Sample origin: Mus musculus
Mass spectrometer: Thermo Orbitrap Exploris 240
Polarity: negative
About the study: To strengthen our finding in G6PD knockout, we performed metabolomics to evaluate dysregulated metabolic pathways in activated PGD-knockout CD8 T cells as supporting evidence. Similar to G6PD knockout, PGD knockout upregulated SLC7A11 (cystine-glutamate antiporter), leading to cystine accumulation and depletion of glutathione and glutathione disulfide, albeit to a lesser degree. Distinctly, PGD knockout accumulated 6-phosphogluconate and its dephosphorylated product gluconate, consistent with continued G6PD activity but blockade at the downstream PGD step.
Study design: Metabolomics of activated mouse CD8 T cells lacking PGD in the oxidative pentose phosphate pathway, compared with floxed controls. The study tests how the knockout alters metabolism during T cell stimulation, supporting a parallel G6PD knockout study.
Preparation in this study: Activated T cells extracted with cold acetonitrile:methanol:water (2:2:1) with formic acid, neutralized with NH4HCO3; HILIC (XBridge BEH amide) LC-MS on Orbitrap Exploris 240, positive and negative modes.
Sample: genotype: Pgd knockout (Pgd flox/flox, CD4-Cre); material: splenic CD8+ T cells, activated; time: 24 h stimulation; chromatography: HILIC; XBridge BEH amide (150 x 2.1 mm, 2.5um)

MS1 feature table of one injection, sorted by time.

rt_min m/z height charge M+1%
14.02 280.036 4.1e5 1 5
14.02 244.059 9.5e4 - -
14.02 378.011 7.2e4 - -
14.02 475.989 3.7e4 - -
14.05 155.002 3.6e5 - -
14.05 133.014 2.8e5 - -
14.07 111.009 4.8e5 - -
14.07 346.985 7.1e4 - -
14.07 271.116 5.2e4 - -
14.07 216.830 3.6e4 - -
14.14 212.835 9.4e4 - -
14.14 372.970 3.6e4 - -
14.17 214.833 1.1e5 - -
14.17 174.938 6.0e4 - -
14.17 223.798 3.8e4 - -
14.17 315.880 3.3e4 1 17
14.19 194.906 4.2e5 - -
14.19 314.881 3.7e5 - -
14.19 247.843 9.5e4 - -
14.19 255.913 3.7e4 - -
14.22 236.879 9.2e4 - -
14.22 238.877 8.0e4 - -
14.22 294.994 7.2e4 - -
14.22 374.846 6.0e4 - -
14.22 356.860 5.8e4 - -
14.22 336.888 4.9e4 - -
14.22 338.915 4.7e4 - -
14.22 296.870 4.0e4 - -
14.28 234.914 3.5e5 - -
14.31 194.906 5.8e5 - -
14.31 96.972 3.2e4 - -
14.34 155.002 3.5e5 - -
14.34 196.895 3.0e5 - -
14.34 330.902 1.4e5 1 13
14.34 274.873 1.4e5 - -
14.34 198.983 1.2e5 - -
14.34 276.895 7.1e4 - -
14.34 175.946 4.1e4 - -
14.37 123.902 5.2e5 - -
14.37 252.925 4.8e5 - -
